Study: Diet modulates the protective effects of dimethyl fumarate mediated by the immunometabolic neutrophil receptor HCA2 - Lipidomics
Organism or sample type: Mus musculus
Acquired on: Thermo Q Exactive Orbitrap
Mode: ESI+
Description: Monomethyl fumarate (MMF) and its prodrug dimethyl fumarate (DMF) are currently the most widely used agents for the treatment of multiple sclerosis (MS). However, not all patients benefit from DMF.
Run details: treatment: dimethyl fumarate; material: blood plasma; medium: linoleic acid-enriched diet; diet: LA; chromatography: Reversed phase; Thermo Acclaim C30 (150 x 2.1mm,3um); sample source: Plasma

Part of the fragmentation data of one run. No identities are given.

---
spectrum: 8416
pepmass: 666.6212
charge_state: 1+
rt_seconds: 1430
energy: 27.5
peak_mz: [91.948, 91.954, 159.084, 219.254, 296.344, 413.409, 474.766]
intensity: [857, 999, 446, 478, 631, 580, 509]

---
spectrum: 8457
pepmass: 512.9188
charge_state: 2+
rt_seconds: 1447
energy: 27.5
peak_mz: [75.588, 88.180, 91.952, 115.459, 125.136, 249.581, 285.907, 427.560, 640.723]
intensity: [403, 371, 999, 405, 357, 434, 374, 453, 416]

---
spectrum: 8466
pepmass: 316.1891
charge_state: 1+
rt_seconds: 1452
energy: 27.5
peak_mz: [61.922, 70.023, 91.952, 191.842, 199.153, 241.132, 256.265, 260.126, 316.189]
intensity: [22, 25, 43, 28, 27, 30, 60, 43, 999]

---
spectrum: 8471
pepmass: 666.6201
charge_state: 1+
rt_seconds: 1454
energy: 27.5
peak_mz: [51.697, 68.569, 77.251, 86.645, 88.659, 91.952, 265.606, 425.588, 506.590]
intensity: [236, 233, 241, 285, 242, 999, 289, 313, 353]

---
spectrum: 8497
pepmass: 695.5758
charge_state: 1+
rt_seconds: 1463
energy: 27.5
peak_mz: [66.093, 91.951, 192.184, 259.751, 327.232, 644.176, 679.650, 695.575]
intensity: [144, 713, 179, 180, 999, 205, 205, 707]

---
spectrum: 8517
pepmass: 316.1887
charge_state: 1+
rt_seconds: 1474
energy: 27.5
peak_mz: [83.942, 91.954, 182.071, 256.265, 260.128, 316.189]
intensity: [25, 31, 36, 32, 39, 999]

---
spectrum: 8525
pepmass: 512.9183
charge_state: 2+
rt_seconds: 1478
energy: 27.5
peak_mz: [76.392, 77.312, 77.653, 91.950, 95.230, 97.753, 101.660, 188.356]
intensity: [284, 293, 260, 999, 357, 306, 341, 350]

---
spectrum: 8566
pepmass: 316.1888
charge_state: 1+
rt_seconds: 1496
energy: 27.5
peak_mz: [66.003, 91.950, 91.955, 139.981, 222.234, 256.265, 309.311, 316.189]
intensity: [22, 40, 28, 28, 26, 69, 25, 999]

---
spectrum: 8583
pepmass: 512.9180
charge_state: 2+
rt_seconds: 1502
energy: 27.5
peak_mz: [81.705, 91.950, 91.955, 123.898, 132.663, 155.812, 182.798, 240.968]
intensity: [403, 999, 424, 381, 416, 431, 427, 573]

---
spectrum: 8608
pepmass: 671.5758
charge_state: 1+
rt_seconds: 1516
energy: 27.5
peak_mz: [60.910, 65.086, 91.952, 97.936, 103.135, 108.150, 303.233, 362.370, 435.699, 536.487]
intensity: [245, 270, 999, 276, 287, 261, 374, 305, 298, 294]

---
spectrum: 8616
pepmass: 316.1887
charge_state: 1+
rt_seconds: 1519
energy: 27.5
peak_mz: [91.951, 98.063, 131.958, 156.801, 256.265, 260.125, 316.189]
intensity: [56, 31, 27, 33, 45, 36, 999]

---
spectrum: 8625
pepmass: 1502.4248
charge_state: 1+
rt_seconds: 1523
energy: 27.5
peak_mz: [107.086, 109.102, 119.086, 121.102, 137.133, 149.133, 212.524, 1116.000, 1266.770, 1322.741]
intensity: [999, 992, 809, 599, 710, 648, 580, 631, 624, 657]

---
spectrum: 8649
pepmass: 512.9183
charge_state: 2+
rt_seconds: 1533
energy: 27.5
peak_mz: [77.224, 79.218, 91.950, 118.930, 196.768, 240.967, 272.649, 333.965, 811.969]
intensity: [434, 435, 999, 451, 396, 481, 474, 444, 577]

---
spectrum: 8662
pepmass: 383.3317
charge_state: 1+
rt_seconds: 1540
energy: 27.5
peak_mz: [80.933, 81.070, 91.949, 91.954, 95.086, 108.954, 163.148, 193.008, 352.718, 383.332]
intensity: [19, 94, 32, 19, 21, 22, 19, 19, 22, 999]

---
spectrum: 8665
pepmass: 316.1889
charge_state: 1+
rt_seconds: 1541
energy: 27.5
peak_mz: [91.953, 256.266, 260.129, 316.190]
intensity: [47, 55, 31, 999]

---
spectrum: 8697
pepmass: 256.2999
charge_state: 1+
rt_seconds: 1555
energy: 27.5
peak_mz: [60.081, 256.301]
intensity: [10, 999]

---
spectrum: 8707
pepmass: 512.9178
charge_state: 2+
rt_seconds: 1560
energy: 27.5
peak_mz: [72.695, 91.952, 130.736, 159.844, 314.028]
intensity: [311, 999, 355, 387, 360]

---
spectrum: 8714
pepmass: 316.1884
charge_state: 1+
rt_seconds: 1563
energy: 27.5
peak_mz: [60.887, 91.951, 256.263, 260.127, 316.189]
intensity: [24, 46, 75, 39, 999]

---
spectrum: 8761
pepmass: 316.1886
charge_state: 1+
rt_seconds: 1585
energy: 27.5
peak_mz: [77.987, 91.950, 250.276, 256.264, 260.127, 272.087, 316.189]
intensity: [26, 30, 29, 50, 42, 26, 999]

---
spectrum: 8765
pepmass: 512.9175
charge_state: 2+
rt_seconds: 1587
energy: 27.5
peak_mz: [80.619, 91.950, 95.686, 107.160, 139.025, 145.525, 206.422, 240.967, 634.605, 645.515]
intensity: [419, 999, 515, 413, 429, 469, 503, 537, 586, 502]

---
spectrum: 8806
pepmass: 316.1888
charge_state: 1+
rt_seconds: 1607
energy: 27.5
peak_mz: [91.951, 116.105, 167.198, 167.852, 189.107, 260.127, 313.097, 316.189]
intensity: [59, 33, 32, 31, 28, 50, 35, 999]

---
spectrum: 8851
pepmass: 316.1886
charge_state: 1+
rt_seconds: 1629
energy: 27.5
peak_mz: [52.976, 54.955, 76.957, 88.121, 91.950, 244.144, 256.264, 260.125, 316.189]
intensity: [24, 25, 24, 27, 33, 33, 48, 63, 999]

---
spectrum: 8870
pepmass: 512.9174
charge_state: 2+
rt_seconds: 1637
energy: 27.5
peak_mz: [91.952, 97.054, 130.313, 133.086, 204.174, 553.349]
intensity: [999, 300, 313, 418, 347, 366]

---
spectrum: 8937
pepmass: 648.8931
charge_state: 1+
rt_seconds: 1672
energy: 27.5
peak_mz: [73.929, 91.950, 108.006, 230.181, 238.864, 275.260, 548.690]
intensity: [536, 999, 605, 503, 617, 516, 594]

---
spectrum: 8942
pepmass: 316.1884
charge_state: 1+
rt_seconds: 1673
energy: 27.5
peak_mz: [85.073, 91.948, 129.150, 256.265, 316.189]
intensity: [27, 27, 31, 55, 999]

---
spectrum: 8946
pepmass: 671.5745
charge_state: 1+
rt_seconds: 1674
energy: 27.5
peak_mz: [91.949, 91.954, 146.992, 152.174, 191.051, 277.114, 286.101, 447.269, 557.431]
intensity: [999, 805, 469, 452, 476, 470, 470, 573, 622]

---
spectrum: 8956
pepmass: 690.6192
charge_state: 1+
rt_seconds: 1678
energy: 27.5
peak_mz: [91.953, 93.037, 305.888, 446.339]
intensity: [999, 260, 236, 247]

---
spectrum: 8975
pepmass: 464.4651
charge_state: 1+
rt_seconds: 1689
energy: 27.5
peak_mz: [91.954, 139.150, 148.827, 201.160, 223.182, 464.467]
intensity: [197, 88, 79, 93, 91, 999]

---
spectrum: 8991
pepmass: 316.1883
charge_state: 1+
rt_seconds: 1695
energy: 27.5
peak_mz: [91.951, 256.265, 260.126, 316.189]
intensity: [52, 37, 61, 999]

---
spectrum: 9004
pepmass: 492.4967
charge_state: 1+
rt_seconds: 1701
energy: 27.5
peak_mz: [64.059, 67.052, 87.068, 91.949, 91.954, 322.054, 492.498]
intensity: [103, 90, 94, 157, 113, 125, 999]
